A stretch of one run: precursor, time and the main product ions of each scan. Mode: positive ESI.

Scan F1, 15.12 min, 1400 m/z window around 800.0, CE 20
#mass	I(rel)
124.0982	100

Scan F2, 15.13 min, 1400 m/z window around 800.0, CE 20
#mass	I(rel)
124.0993	100

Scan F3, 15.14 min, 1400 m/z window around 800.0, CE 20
#mass	I(rel)
124.0979	100

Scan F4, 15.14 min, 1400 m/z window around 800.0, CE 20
#mass	I(rel)
124.0970	100

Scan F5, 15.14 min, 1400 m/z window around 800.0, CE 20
#mass	I(rel)
124.0976	100

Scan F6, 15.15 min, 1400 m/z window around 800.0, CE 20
#mass	I(rel)
124.0970	100

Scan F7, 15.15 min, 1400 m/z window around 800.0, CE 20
#mass	I(rel)
124.0878	78
124.0985	100

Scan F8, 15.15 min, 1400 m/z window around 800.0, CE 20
#mass	I(rel)
124.0960	100

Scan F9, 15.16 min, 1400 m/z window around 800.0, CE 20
#mass	I(rel)
124.0986	100

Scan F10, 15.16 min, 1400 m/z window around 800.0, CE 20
#mass	I(rel)
124.0983	100

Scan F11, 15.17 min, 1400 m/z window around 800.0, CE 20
#mass	I(rel)
124.0949	100

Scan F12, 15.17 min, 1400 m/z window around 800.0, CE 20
#mass	I(rel)
124.0974	100

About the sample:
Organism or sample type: Centella asiatica
Mass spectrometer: Waters Synapt-XS
Callus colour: purple
Method: HSS T3 C18 reversed phase, positive ESI, Synapt XS
Material: callus
Treatment: white LED light
Extract: methanol
Sample: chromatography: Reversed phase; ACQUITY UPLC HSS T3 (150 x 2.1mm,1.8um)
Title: Reprogramming the metabolome of Centella asiatica (L.) Urban callus: Profiling of newly synthesized cryptic anthocyanins triggered by LED light exposure
